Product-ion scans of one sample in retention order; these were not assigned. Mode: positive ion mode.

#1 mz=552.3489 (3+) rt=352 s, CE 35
mz	intensity
173.465	100
173.455	58
535.455	55
177.111	49
221.138	30
199.125	27
283.174	22
284.507	21
1334.675	17
192.279	16
190.218	15
247.619	14
197.630	14
229.613	14
155.781	13
151.960	12
142.188	11

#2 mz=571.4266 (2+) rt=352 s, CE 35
mz	intensity
173.458	100
133.085	50
563.415	15
554.353	12
209.485	12
390.540	11
208.411	11
241.723	11
164.565	10
157.013	10
204.425	10
145.377	9
174.192	9
113.235	7

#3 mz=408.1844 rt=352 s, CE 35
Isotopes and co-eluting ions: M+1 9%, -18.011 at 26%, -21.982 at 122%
mz	intensity
408.185	100
89.059	11
195.122	10
66.892	4

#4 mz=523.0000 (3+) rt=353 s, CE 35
mz	intensity
173.460	100
133.085	69
177.111	22
221.137	20
1327.247	20
199.124	16
931.186	15
576.549	14
606.748	14
227.954	14
351.126	14
265.163	14
328.510	13
420.143	12
415.167	12
371.883	12
188.714	12
249.411	11
552.139	11
170.204	11
271.843	10
166.536	10

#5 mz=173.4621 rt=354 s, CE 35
mz	intensity
173.463	100
142.576	26
70.065	26
52.751	24
113.665	20
85.141	19
85.780	19
57.337	19
51.482	19
97.443	19
91.874	18
104.452	17
93.405	16

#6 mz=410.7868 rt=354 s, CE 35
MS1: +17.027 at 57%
mz	intensity
247.750	100
270.192	88
222.161	85
345.000	83
291.728	82
67.887	77

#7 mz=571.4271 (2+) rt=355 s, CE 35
mz	intensity
133.085	100
173.459	100
177.111	46
221.138	29
428.764	24
372.489	18
795.893	18
702.593	17
606.589	17
221.461	16
321.137	16
704.169	16
369.480	15
221.107	15
325.019	14
131.070	13
117.317	12
124.692	11

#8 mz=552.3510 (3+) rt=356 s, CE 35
mz	intensity
173.457	100
535.455	72
173.466	65
177.111	44
221.138	27
265.163	21
899.653	20
374.017	18
482.252	18
441.073	17
249.645	17
160.645	16
350.799	16
207.678	14

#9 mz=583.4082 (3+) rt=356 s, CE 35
mz	intensity
173.463	100
538.537	88
147.356	84
147.374	73
147.348	71
147.365	66
278.015	59
147.340	57
246.400	56
1632.146	53
714.624	51
261.560	51
1052.180	50
173.057	47
277.163	47
164.799	45
147.390	42
147.382	41

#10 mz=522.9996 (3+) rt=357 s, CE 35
mz	intensity
173.460	100
133.085	37
177.111	27
221.137	15
1410.538	11
1109.769	10
1144.280	9
153.259	9
959.056	9
193.897	9
1485.240	9
236.852	8
247.830	8
513.961	8
196.714	8
443.484	8
193.907	8
300.314	8
285.032	7
220.893	7
182.334	7
153.597	7

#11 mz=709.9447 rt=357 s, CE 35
mz	intensity
89.060	100
133.086	96
87.044	46
177.112	41
221.139	27
664.457	20
552.331	16
440.210	15
495.267	14
651.862	14
87.041	14
214.069	14
617.557	13
310.238	12
178.152	12
199.127	12

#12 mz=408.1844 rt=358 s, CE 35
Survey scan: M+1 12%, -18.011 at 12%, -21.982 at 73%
mz	intensity
408.184	100
264.094	5
390.174	3
133.085	3
363.162	3
292.126	3
195.122	3
89.059	2
148.104	2
131.950	2
268.018	2
142.101	2

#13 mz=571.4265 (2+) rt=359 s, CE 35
mz	intensity
133.085	100
177.111	32
147.358	32
221.138	30
173.458	19
369.368	16
416.210	15
147.368	15
481.439	15
932.041	14
537.788	14
592.361	14
857.654	14
826.405	14
147.347	13
566.045	13
147.338	13
147.388	13
211.044	13
199.125	13
332.335	13
534.592	12

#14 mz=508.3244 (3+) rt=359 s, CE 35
mz	intensity
133.085	100
147.360	58
221.137	56
491.429	56
173.462	51
177.111	48
147.350	36
147.369	25
147.331	25
1078.456	23
147.379	23
199.123	22
266.117	22
149.532	19
147.388	18
147.340	18

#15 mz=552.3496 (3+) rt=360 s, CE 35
mz	intensity
173.465	100
535.455	93
173.455	91
177.111	53
221.137	32
1109.967	27
615.831	26
248.349	24
1071.838	24
698.789	24
332.267	23
506.723	23
791.669	23
807.680	23
243.151	23
322.620	22
200.183	22
154.247	20
239.443	20
212.100	20
198.562	19
157.027	18

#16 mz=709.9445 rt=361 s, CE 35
mz	intensity
89.060	100
133.086	97
87.044	34
664.461	23
177.112	23
496.270	15
175.097	15
117.091	13
608.401	12
384.147	11
595.605	11
244.870	11
115.994	11
262.836	10
162.999	9

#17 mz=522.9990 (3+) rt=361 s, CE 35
mz	intensity
133.085	100
177.111	80
147.361	59
221.137	56
147.352	35
147.369	32
1515.667	29
1408.307	29
173.458	27
147.378	27
309.626	27
467.741	25
147.344	24
173.465	24
1029.397	24
295.194	23
490.266	23
379.429	23
621.039	22
365.661	21
535.398	21
192.186	21

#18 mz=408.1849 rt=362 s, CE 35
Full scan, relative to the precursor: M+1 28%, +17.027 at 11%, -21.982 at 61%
mz	intensity
408.184	100
195.122	7
89.059	5
264.094	5
390.174	3
315.075	3
150.840	3
104.968	3
123.973	3
216.031	3
121.102	3
254.821	2
83.891	2

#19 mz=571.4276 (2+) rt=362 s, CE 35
mz	intensity
133.085	100
177.111	77
147.359	43
147.369	43
173.459	40
428.762	35
563.414	31
221.137	24
147.341	24
147.377	23
933.807	22
280.686	21
422.976	21
356.320	21
244.237	21
390.677	21
147.349	20
191.064	20
258.394	19
255.548	19
147.330	19
197.578	18

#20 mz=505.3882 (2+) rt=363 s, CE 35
mz	intensity
133.085	100
177.111	62
173.457	51
362.221	25
732.345	25
221.137	25
681.785	23
556.867	22
498.788	22
465.489	21
851.966	21
154.203	21
191.523	20
258.807	20
371.848	19
237.999	18
145.907	16
177.813	16
122.202	15
130.854	15
134.500	15
151.748	14

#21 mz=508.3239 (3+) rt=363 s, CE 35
mz	intensity
133.085	100
491.429	66
177.111	58
221.137	51
147.360	34
173.464	28
147.350	25
147.369	25
199.124	23
791.189	22
645.431	20
1215.669	19
147.341	19
147.377	18
275.974	18
245.822	17
173.457	17
266.293	16
147.332	16
174.664	16
187.716	16
270.479	16

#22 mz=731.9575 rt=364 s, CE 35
mz	intensity
89.060	100
133.086	85
87.044	34
177.112	25
102.068	14
323.875	14
466.038	13
615.990	13
473.244	13
199.125	13
282.347	12
124.943	12
327.289	11
646.995	11
155.098	11
385.348	11
156.891	11
391.960	10

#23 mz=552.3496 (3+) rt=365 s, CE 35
mz	intensity
177.111	100
535.454	76
173.461	61
147.356	51
147.347	44
147.365	35
1194.096	32
507.422	30
221.138	30
430.420	28
1407.042	28
397.327	27
1435.691	26
567.912	26
147.373	25
314.499	25
253.568	25
482.400	24
144.259	23
197.029	21
151.544	21
142.456	20

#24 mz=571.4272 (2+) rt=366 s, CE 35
mz	intensity
133.085	100
177.111	56
173.463	50
563.413	20
198.445	16
264.861	16
251.215	15
536.595	15
293.248	15
220.602	14
165.468	13
263.095	13
226.192	13
162.362	13
154.434	13
141.122	12
163.661	12
134.088	12
152.883	12
119.503	11
124.375	11
117.962	11

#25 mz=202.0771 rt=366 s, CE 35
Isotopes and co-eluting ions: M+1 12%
mz	intensity
202.077	100
166.097	3
153.959	3
103.901	3

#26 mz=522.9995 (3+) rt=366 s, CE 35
mz	intensity
133.085	100
177.111	75
221.138	58
147.355	45
173.464	39
147.365	35
147.337	31
147.372	31
264.664	28
1545.580	27
384.453	26
1292.813	25
147.347	25
387.578	25
891.931	23
502.961	23
673.132	23
789.650	23
669.175	23
173.457	22
238.689	22
503.298	22

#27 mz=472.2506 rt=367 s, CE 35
mz	intensity
256.128	100
384.188	70
327.165	45
185.091	33
228.133	32
425.882	20
388.263	20
130.869	17
239.003	17
131.053	17
170.007	16
108.051	16
214.949	16
175.199	15

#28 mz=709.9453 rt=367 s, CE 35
mz	intensity
89.060	100
133.086	54
87.044	23
221.139	18
177.112	15
496.269	12
131.070	11
635.588	9
110.890	9
656.977	8
501.337	8
210.226	8
579.363	8
282.047	8
155.099	7
142.085	7

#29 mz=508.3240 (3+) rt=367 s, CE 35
mz	intensity
133.085	100
491.428	45
177.112	36
147.356	36
147.365	30
221.138	29
173.457	24
1216.429	24
199.125	23
844.239	21
632.790	21
221.639	20
731.223	19
321.456	19
147.348	18
173.464	18
147.375	18
486.395	17
147.384	17
352.498	16
148.686	16
147.483	16

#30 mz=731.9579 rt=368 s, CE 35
mz	intensity
89.060	100
133.086	77
87.044	29
177.112	15
609.249	14
676.689	14
199.126	14
458.221	13

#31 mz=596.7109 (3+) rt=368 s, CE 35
mz	intensity
579.481	100
177.111	71
173.462	52
221.137	41
199.124	33
254.520	25
296.020	24
503.784	23
408.375	23
298.375	23
1558.357	23
419.435	22
281.015	22
620.237	21
234.408	21
266.280	20
241.222	19
265.090	18

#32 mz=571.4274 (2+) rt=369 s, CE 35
mz	intensity
173.463	100
133.085	67
177.111	25
173.454	25
221.639	17
731.017	16
563.416	16
751.364	14
320.453	13
583.881	12
659.840	12
261.612	12
1090.384	12
160.377	12
221.138	12
469.995	11
290.770	11
643.423	11
282.052	11
162.756	10
194.284	10
158.356	9

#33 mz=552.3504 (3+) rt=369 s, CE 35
mz	intensity
177.111	100
535.455	95
199.124	50
147.357	45
221.138	45
173.458	44
147.365	34
147.340	30
147.375	28
1364.482	26
1530.663	26
147.348	26
452.922	26
1200.950	24
417.107	23
215.055	22
459.196	21
201.647	20
141.877	20
147.383	19
199.871	19
204.005	18

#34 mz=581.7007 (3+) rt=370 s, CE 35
mz	intensity
173.460	100
177.111	26
199.124	18
221.138	14
537.533	13
451.477	12
748.960	12
315.289	11
875.832	11
813.488	11
419.307	11
196.372	11
234.314	11
332.370	11
603.947	10
219.519	10
187.655	10
572.712	10
340.277	10
209.261	10
296.801	10
287.495	10

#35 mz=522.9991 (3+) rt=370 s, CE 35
mz	intensity
133.085	100
177.112	66
173.462	41
221.137	39
147.352	35
147.361	35
147.370	28
652.412	25
344.188	22
652.344	22
239.867	21
216.670	20
265.163	18
279.594	18
147.341	18
220.402	18
147.406	17
193.939	17
147.378	17
147.412	17
196.073	17
287.053	16

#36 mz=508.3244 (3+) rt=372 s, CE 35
mz	intensity
133.085	100
491.430	44
177.111	42
221.137	34
147.361	29
147.351	22
173.464	19
147.342	18
147.369	18
147.379	15
1474.425	14
823.315	13
279.691	13
349.477	13
147.333	12
634.920	12
279.257	12
317.105	12
546.725	12
173.457	12
199.123	12
147.387	10

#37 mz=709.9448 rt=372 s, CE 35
mz	intensity
89.060	100
133.086	65
87.044	27
177.113	27
221.139	14
490.815	9
353.218	9
342.651	9
664.458	9
199.126	8
603.829	8
130.914	8
87.042	8
177.059	8

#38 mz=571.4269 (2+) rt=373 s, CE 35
mz	intensity
133.085	100
177.111	45
173.459	26
221.639	25
147.361	21
804.284	17
147.351	16
147.370	16
714.312	16
563.414	15
873.100	15
147.380	15
484.038	14
255.331	14
577.621	14
1137.225	14
324.165	14
835.055	13
147.340	13
304.846	13
457.185	13
387.561	12

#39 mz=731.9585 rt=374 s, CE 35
mz	intensity
89.060	100
133.086	76
87.044	29
177.113	27
221.139	15
96.126	11
420.919	10

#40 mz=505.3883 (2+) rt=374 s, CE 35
mz	intensity
133.085	100
362.221	60
177.111	46
221.138	44
147.352	35
147.361	30
147.343	24
341.045	24
173.457	24
147.372	24
456.338	23
416.323	21
173.464	21
748.420	19
273.259	19
309.138	19
622.281	19
277.137	19
365.852	19
334.630	19
283.174	18
212.647	17

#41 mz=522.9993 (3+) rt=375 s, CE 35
mz	intensity
133.085	100
221.137	37
177.111	34
243.150	26
199.124	25
173.465	22
173.457	18
502.276	17
1285.919	16
309.191	16
871.817	15
526.279	15
379.779	15
558.645	15
314.747	14
265.164	14
487.179	13
302.212	12
146.093	12
181.197	12
185.032	11
157.208	11

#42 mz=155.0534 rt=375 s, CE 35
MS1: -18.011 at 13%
mz	intensity
85.076	100
155.053	52
112.086	47

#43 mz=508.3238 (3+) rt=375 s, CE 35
mz	intensity
133.085	100
177.111	59
491.430	55
221.137	35
173.457	27
147.367	22
147.358	21
265.163	20
547.332	19
610.723	18
326.936	17
1483.069	17
416.962	17
1200.172	17
392.742	17
147.331	17
435.296	16
319.555	16
147.349	16
678.920	16
173.465	16
380.153	16

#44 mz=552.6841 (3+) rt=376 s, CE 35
mz	intensity
173.462	100
177.112	94
535.455	55
199.124	47
221.137	35
221.639	32
283.176	31
243.150	30
265.164	28
898.601	26
812.815	26
445.870	26
544.016	25
666.684	24
354.936	23
618.508	22
536.383	22
153.507	22
370.061	21
443.310	21
221.653	20
181.803	20

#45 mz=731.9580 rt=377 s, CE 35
mz	intensity
89.060	100
133.086	69
177.113	35
87.044	26
221.139	13
707.711	10
344.144	9

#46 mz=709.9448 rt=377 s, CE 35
mz	intensity
89.060	100
133.086	63
177.112	24
87.044	23
496.270	11
134.090	9
317.803	9
664.459	8
552.334	8
498.736	8
648.304	7
239.179	7
181.151	6

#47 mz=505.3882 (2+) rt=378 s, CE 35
mz	intensity
133.085	100
173.459	54
177.111	48
362.222	42
199.124	25
315.990	22
1007.309	20
352.488	20
221.138	19
354.697	19
299.371	19
594.421	18
350.171	18
258.753	18
199.895	17
169.282	17
302.613	17
255.890	16
243.323	16
117.432	15
134.850	14
142.488	14

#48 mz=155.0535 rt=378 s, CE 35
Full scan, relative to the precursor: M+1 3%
mz	intensity
155.053	100
112.087	28
73.076	28
71.022	22
124.128	21
118.943	20
65.055	18
76.943	18

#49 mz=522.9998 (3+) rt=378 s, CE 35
mz	intensity
133.085	100
173.458	63
177.111	51
221.137	39
532.883	20
1493.620	20
614.678	19
1189.678	17
1291.317	17
220.738	16
454.110	15
455.734	14
338.899	14
136.102	12
131.069	12

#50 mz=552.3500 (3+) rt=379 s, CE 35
mz	intensity
173.462	100
535.455	45
177.111	45
199.124	27
221.137	18
353.215	15
178.115	13
194.927	13
717.482	12
397.628	12
293.433	12
258.531	11
733.757	11
613.356	10
397.240	10
161.833	9
223.765	9
166.222	8
151.156	8
162.372	8

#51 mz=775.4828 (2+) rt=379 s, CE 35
mz	intensity
133.085	100
173.463	92
177.111	30
221.137	18
1076.658	14
866.885	14
730.727	13
945.150	13
433.791	13
1079.256	13
501.954	12
168.077	12
759.104	12
134.088	11
165.302	10
314.385	10

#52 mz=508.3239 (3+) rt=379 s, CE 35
mz	intensity
133.085	100
491.428	44
177.112	38
221.137	30
173.463	20
147.363	17
147.354	17
147.345	16
147.371	16
147.337	13
243.150	13
895.462	13
541.695	12
403.538	11
199.124	11
858.428	11
437.784	11
279.839	10
407.398	10
140.541	10
160.802	10
181.091	9

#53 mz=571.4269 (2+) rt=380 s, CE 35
mz	intensity
133.085	100
221.137	49
177.112	48
173.465	43
173.457	36
614.640	27
213.282	22
428.761	21
298.656	21
278.812	20
170.181	20
338.217	19
231.375	18
160.775	17
135.000	16
166.894	15
185.771	15
145.043	15
171.851	15
148.219	14
152.341	14
138.500	13

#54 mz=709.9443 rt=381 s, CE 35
mz	intensity
89.060	100
133.086	61
87.044	31
177.113	25
664.458	14
496.267	10
262.149	9
440.209	9
495.264	9
280.977	9
110.980	8
235.770	8
112.929	8
188.853	8
478.090	8
417.039	8
138.948	8
221.138	7
144.141	7

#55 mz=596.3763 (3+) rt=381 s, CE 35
mz	intensity
579.479	100
177.111	92
173.459	70
147.361	68
221.137	56
147.353	56
147.345	43
147.370	35
1159.409	33
199.125	32
147.378	32
399.448	31
514.415	30
1329.978	30
490.379	30
326.322	25
173.617	25
164.659	24

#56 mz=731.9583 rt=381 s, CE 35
mz	intensity
89.060	100
133.086	78
87.044	33
177.112	23
221.138	14
108.915	9
115.842	9
175.097	9
159.102	8
108.091	8
115.838	8

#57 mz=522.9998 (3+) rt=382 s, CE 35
mz	intensity
133.085	100
173.458	86
177.111	50
221.137	28
199.124	20
229.650	16
1466.146	14
788.817	13
366.347	12
173.476	11
186.122	11
363.854	11
139.289	9
136.525	9

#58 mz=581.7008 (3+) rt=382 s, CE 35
mz	intensity
173.460	100
177.111	39
221.137	26
339.165	17
199.125	12
371.311	11
1579.947	11
1528.289	11
692.881	11
537.530	11
334.633	10
832.212	10
216.110	9
518.622	9
780.208	9
316.148	9
345.923	8
155.098	8
187.601	8
149.457	8
166.754	7

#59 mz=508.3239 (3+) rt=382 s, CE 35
mz	intensity
173.463	100
133.085	93
177.111	40
199.124	31
491.429	31
221.138	29
635.387	13
688.446	13
603.389	12
634.158	11
239.147	11
599.439	11
325.504	11
526.881	11
225.993	11
184.600	11
321.729	11
225.228	11
146.093	10
209.655	10
142.343	10
182.200	9

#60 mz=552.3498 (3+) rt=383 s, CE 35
mz	intensity
177.111	100
535.457	76
221.137	75
173.461	48
147.356	42
243.149	42
199.124	41
184.073	30
147.364	30
1272.692	29
1182.675	27
863.093	24
347.369	24
229.650	24
371.773	24
147.373	23
709.440	23
866.677	23
525.973	23
147.381	23
479.141	22
253.179	22

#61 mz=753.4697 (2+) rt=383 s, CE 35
mz	intensity
133.085	100
173.457	66
177.111	42
173.467	23
199.125	20
1259.970	16
221.138	16
1133.444	15
303.793	14
618.540	14
265.194	13
131.069	13
450.618	13
174.359	12
143.579	12
160.906	12
177.672	12
178.233	11
130.376	10

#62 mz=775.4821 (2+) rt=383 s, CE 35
mz	intensity
173.462	100
133.085	39
177.111	29
221.137	14
1474.372	10
199.124	10
1027.065	9
1213.127	9
173.101	9
1003.426	8
358.851	8
329.715	8
575.889	7
472.186	7
161.154	7
133.563	6
183.789	6
135.920	6
149.377	5
151.026	5

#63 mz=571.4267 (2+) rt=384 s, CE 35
mz	intensity
133.085	100
173.460	85
177.111	51
221.137	30
832.484	17
853.753	17
990.291	17
1035.923	17
117.090	16
204.214	16
239.149	16
791.271	15
207.874	15
222.088	14
352.168	14
219.159	13
311.252	13
351.736	13
207.076	13
173.411	12
128.705	11
109.660	10

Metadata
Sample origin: Homo sapiens
MS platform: Obitrap ID-X Tribrid
Run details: time: 2-10 days (fresh, pre-placement); clinical group: deceased body donor; decomposition stage: Fresh; method: HILIC, positive ESI, metabolomics; material: tibial bone
Dataset: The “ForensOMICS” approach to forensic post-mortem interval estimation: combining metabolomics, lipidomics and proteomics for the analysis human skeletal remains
